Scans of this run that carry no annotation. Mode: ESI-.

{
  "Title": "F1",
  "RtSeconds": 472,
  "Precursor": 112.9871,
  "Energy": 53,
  "productMz": [68.996,68.999,72.052,82.068],
  "ab": [999,143,136,145]
}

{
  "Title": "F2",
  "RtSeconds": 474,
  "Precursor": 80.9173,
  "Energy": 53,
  "productMz": [72.060,80.917],
  "ab": [9,999]
}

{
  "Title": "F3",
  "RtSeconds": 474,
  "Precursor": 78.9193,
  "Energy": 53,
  "productMz": [63.076,78.919],
  "ab": [8,999]
}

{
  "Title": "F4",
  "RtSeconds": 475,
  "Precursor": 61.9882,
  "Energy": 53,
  "productMz": [61.988],
  "ab": [999]
}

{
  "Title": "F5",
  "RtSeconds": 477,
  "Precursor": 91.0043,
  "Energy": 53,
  "productMz": [52.029,54.485,60.295,62.665,66.107],
  "ab": [896,977,935,999,978]
}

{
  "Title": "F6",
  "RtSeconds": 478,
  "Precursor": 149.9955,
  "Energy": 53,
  "productMz": [55.347,63.438,65.144,66.253,91.975,101.507,103.550,106.006,125.184,149.995],
  "ab": [328,324,420,411,999,407,376,738,439,652]
}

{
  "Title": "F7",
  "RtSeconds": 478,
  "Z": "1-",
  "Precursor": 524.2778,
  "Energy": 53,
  "productMz": [59.014,78.959,91.975,140.013,196.039,213.850,524.278],
  "ab": [67,999,48,69,49,36,750]
}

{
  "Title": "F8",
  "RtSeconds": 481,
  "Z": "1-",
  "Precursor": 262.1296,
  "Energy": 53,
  "productMz": [50.111,52.465,64.409,69.827,74.496,149.454,157.427,178.507,187.105,224.443],
  "ab": [674,662,787,654,757,835,805,785,904,999]
}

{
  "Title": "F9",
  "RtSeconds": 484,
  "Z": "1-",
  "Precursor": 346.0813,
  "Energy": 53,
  "productMz": [50.759,53.467,60.422,74.869,85.162,91.975,138.155,163.321,204.462],
  "ab": [278,260,259,285,310,999,329,300,406]
}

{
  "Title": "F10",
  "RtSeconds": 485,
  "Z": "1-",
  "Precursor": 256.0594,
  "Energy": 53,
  "productMz": [91.975,162.081,212.677],
  "ab": [999,636,620]
}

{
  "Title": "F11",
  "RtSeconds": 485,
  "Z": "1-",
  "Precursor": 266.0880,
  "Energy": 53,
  "productMz": [79.998,91.973,162.943,215.917,229.774],
  "ab": [346,999,393,405,472]
}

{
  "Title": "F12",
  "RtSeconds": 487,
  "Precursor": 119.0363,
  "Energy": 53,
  "productMz": [72.993,75.009,91.975,119.036],
  "ab": [545,494,420,999]
}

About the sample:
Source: Rattus norvegicus
Acquired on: Thermo Q Exactive Orbitrap
Material: serum
Health: control (group housed)
Treatment: fluoxetine
Dose: 15 mg/kg/day
Time: 3 weeks treatment
Run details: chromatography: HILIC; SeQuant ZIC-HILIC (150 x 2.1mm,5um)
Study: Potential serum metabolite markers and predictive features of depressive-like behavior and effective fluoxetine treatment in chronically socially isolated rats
